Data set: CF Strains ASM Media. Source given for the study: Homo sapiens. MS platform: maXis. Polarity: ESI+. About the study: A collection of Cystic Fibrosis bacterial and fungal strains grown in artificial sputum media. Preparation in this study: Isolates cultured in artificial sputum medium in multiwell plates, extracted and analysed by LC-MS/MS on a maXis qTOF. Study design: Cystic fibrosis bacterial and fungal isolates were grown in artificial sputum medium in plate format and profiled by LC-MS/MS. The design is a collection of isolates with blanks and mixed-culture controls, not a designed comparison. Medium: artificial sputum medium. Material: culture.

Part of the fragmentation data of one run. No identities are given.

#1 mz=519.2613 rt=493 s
118.084:117 124.933:95 136.050:91 137.100:93 164.090:130 184.072:95 248.168:145 251.052:104 307.116:162 308.112:95 313.192:123 335.190:101 355.277:123 363.172:138 424.289:97 441.443:108 454.231:114 465.296:93 478.340:91 514.523:93 517.300:106 519.259:999

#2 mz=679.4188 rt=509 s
107.050:27 184.072:113 186.079:27 210.132:29 264.264:33 267.124:54 268.136:63 324.195:44 325.184:46 337.165:29 353.271:39 429.254:27 433.184:56 534.329:31 534.361:28 551.331:65 552.327:65 607.391:36 609.411:32 634.875:30 677.427:33 679.418:999

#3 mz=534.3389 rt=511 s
53.064:73 143.009:76 153.038:105 171.123:92 237.745:89 248.138:86 281.297:97 282.282:81 282.318:98 301.142:76 304.247:97 363.170:86 368.195:89 391.971:81 404.211:81 422.217:418 423.213:337 475.310:81 478.277:76 490.229:92 497.239:143 534.341:999

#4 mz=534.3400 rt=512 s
111.128:130 125.113:107 134.084:144 145.102:105 184.075:121 185.025:128 202.144:104 221.112:111 222.117:104 237.074:111 257.207:109 264.268:165 277.184:119 282.282:107 348.152:102 351.223:105 366.157:109 419.243:119 422.214:270 447.267:121 487.430:104 534.339:999

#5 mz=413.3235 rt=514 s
48.919:78 91.052:64 97.028:66 145.085:40 153.051:53 173.066:66 181.029:67 184.073:75 185.082:46 197.078:47 202.099:72 217.026:49 269.214:66 283.254:78 298.274:64 312.247:49 327.076:62 327.116:42 328.077:48 371.161:66 408.209:39 413.324:999

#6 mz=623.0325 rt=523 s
184.071:405 252.270:288 264.270:999 265.277:229 282.275:238 289.943:272 329.967:265 331.955:455 393.975:560 413.978:231 415.973:517 455.987:241 456.038:200 475.997:248 477.990:341 521.545:224 540.006:846 541.006:386 558.015:234 559.012:224 602.019:262 623.036:610

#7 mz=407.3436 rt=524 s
141.095:110 171.024:79 171.132:92 183.081:80 184.073:214 185.074:87 236.056:80 261.185:105 262.247:77 264.268:176 265.268:84 266.172:90 273.253:84 341.203:80 344.269:82 349.177:89 372.322:74 378.345:74 382.342:94 391.307:95 405.304:110 407.341:999

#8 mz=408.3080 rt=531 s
108.079:534 121.084:448 125.002:534 143.090:689 145.020:793 146.973:422 156.990:482 182.103:379 183.087:629 184.077:999 185.079:646 193.102:448 202.110:413 206.151:474 210.115:525 230.983:396 250.183:948 255.209:482 264.271:482 265.271:638 271.243:430 390.336:491

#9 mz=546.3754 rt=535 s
180.070:110 188.159:114 189.054:131 192.064:114 192.144:101 199.019:133 217.107:144 225.074:281 231.143:112 243.161:125 258.146:120 304.157:112 333.170:110 348.290:125 389.257:122 434.252:298 435.205:109 435.262:146 476.051:109 543.390:127 544.398:193 546.376:999

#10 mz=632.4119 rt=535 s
167.075:141 181.088:187 246.189:136 280.161:178 288.163:198 290.137:161 311.109:178 348.144:210 395.957:166 421.330:150 457.397:171 460.169:145 460.268:251 461.270:173 463.232:171 502.289:224 533.333:159 572.390:173 573.396:178 576.346:145 576.387:279 632.412:999

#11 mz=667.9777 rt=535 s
66.051:568 117.091:999 118.095:614 186.126:605 206.140:568 215.143:586 233.176:632 244.092:586 252.268:724 264.265:935 273.178:559 293.206:669 302.205:843 315.201:596 362.206:834 377.217:568 389.252:687 415.248:568 486.342:568 608.402:733 648.634:596 665.441:825

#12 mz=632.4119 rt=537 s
104.109:93 184.077:146 216.139:81 224.102:98 264.270:147 267.088:99 270.161:86 293.110:95 335.139:90 344.136:87 423.215:84 460.265:214 461.268:141 463.235:86 503.277:133 520.287:167 572.392:268 574.384:95 585.501:84 629.422:128 630.397:118 632.413:999

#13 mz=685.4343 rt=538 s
137.093:68 140.070:78 164.918:95 184.074:129 184.893:68 205.122:91 227.183:68 276.205:72 277.211:71 309.177:72 310.191:83 336.180:125 401.135:79 493.395:83 547.398:68 552.315:68 607.444:80 629.404:107 646.987:71 665.492:74 683.463:100 685.434:999

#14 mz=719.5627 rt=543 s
95.085:52 98.985:58 104.105:55 137.135:54 166.069:67 184.073:999 185.073:198 195.067:67 241.251:58 242.289:84 264.275:58 313.277:81 352.188:58 495.270:52 577.328:55 577.514:263 578.526:150 579.525:70 580.528:53 658.425:174 716.434:71 719.571:54

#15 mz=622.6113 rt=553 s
87.046:249 184.072:628 184.998:312 248.979:305 252.271:490 264.267:999 265.272:947 268.985:286 282.273:342 288.925:256 289.936:346 322.180:253 339.351:256 351.960:301 393.970:353 455.990:353 460.987:253 465.197:253 475.996:327 477.995:450 540.004:620 567.337:253

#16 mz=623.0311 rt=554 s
184.072:251 239.092:220 252.265:391 255.095:254 264.268:868 265.273:326 266.276:244 282.279:433 283.281:292 323.330:216 324.088:223 423.327:278 425.083:220 435.291:237 438.407:254 439.419:227 491.722:237 493.416:251 604.607:536 621.360:357 621.419:271 623.033:999

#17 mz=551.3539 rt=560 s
118.023:137 133.103:143 135.117:134 185.079:492 186.083:178 189.062:143 202.082:145 237.172:209 250.141:180 250.255:165 251.093:180 252.270:314 264.269:918 265.271:174 282.276:207 380.386:139 382.143:143 411.382:420 412.387:135 439.230:381 549.346:172 551.356:999

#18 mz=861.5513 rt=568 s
124.999:138 184.072:180 197.189:144 267.127:131 283.997:147 350.690:135 415.174:961 416.180:183 471.239:941 472.237:340 527.300:999 528.305:340 563.225:298 564.234:142 581.230:544 605.555:135 619.281:142 620.299:131 637.306:155 675.348:164 675.626:145 732.408:251

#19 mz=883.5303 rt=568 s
80.006:69 184.070:72 268.001:81 283.025:113 305.980:304 339.293:74 346.200:81 353.166:70 398.337:76 426.383:70 468.216:69 471.249:69 472.251:92 581.242:96 583.247:74 584.367:69 586.391:81 637.291:76 757.530:78 797.625:70 878.677:72 883.532:999

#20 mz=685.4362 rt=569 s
117.092:104 184.075:84 184.990:115 213.116:89 213.168:99 227.201:92 242.282:108 245.142:92 282.862:85 305.139:141 334.146:94 335.070:89 336.181:120 339.194:89 395.249:92 427.316:90 429.328:99 435.283:115 473.258:94 487.333:92 553.329:90 685.431:999

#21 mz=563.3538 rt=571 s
108.970:177 128.065:177 147.077:174 151.077:185 197.080:215 215.092:204 215.800:204 255.912:177 282.283:403 293.308:179 307.104:177 310.312:334 337.165:246 391.205:221 399.238:179 451.226:235 452.250:190 503.332:389 504.348:196 516.315:177 560.375:243 563.355:999

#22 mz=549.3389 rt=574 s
82.062:164 109.067:164 119.010:174 137.060:212 161.131:207 165.054:302 183.064:625 185.081:388 205.049:169 264.267:654 268.267:171 282.280:200 293.175:247 317.169:219 349.203:174 377.194:409 437.216:164 489.317:404 490.321:335 547.379:174 547.444:221 549.342:999

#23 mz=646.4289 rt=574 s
223.094:64 234.149:288 241.108:82 262.144:98 264.270:301 280.156:141 282.281:64 283.112:50 285.131:50 306.157:50 347.150:57 474.284:226 532.282:50 534.303:170 535.305:66 537.287:61 586.403:201 587.419:105 589.363:97 644.414:96 644.591:70 646.428:999

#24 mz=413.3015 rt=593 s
83.090:195 86.094:149 87.096:155 116.053:226 123.120:152 132.102:337 133.101:155 140.115:192 163.106:173 171.005:247 174.131:152 189.015:999 191.181:213 217.946:186 229.150:149 256.157:161 280.264:152 301.142:894 302.138:331 333.289:173 400.335:155 411.345:152

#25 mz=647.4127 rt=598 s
135.002:124 235.134:290 262.254:147 263.127:236 264.120:116 264.268:999 265.272:389 281.134:503 282.277:377 299.150:190 380.207:146 461.357:116 479.348:119 538.334:134 587.400:258 588.389:225 630.622:157 631.614:116 644.416:159 645.491:154 645.597:116 647.413:933

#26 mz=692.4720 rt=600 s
98.060:148 117.094:127 123.113:131 131.088:148 143.078:125 184.074:125 239.243:144 268.265:125 281.153:144 386.215:139 542.534:127 549.488:150 580.346:139 581.339:135 610.478:146 619.432:133 632.449:207 689.488:131 689.532:218 689.599:199 690.509:125 692.470:999

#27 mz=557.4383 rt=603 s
107.089:37 185.090:31 241.070:29 253.118:33 262.250:39 266.272:36 269.096:35 283.267:34 288.970:33 295.087:31 298.312:31 341.189:31 344.346:29 378.306:30 513.347:31 535.235:30 536.988:30 554.556:68 555.362:39 555.421:50 555.473:30 557.438:999

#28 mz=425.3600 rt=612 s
86.091:40 105.065:34 107.077:36 138.091:39 140.145:35 142.124:33 159.094:42 160.083:41 217.199:34 306.759:37 347.237:36 365.243:43 367.371:39 391.256:56 393.279:53 407.289:116 408.295:64 423.200:33 423.257:46 423.325:999 423.407:57 425.359:248

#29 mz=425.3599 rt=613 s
87.040:37 109.111:33 155.988:30 156.107:43 161.076:35 161.129:31 182.892:30 203.182:54 218.151:45 223.130:34 257.115:35 270.104:52 323.806:41 330.837:30 361.210:41 392.266:51 405.386:36 407.296:109 409.306:43 422.477:37 423.325:999 425.358:284

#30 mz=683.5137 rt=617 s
123.045:110 196.093:110 217.134:111 218.113:116 244.140:313 245.142:135 262.145:307 280.153:160 290.136:285 308.149:999 309.151:330 310.149:167 326.161:150 326.307:113 327.167:125 333.242:115 364.204:135 382.215:128 492.330:110 519.368:286 625.492:153 628.447:239
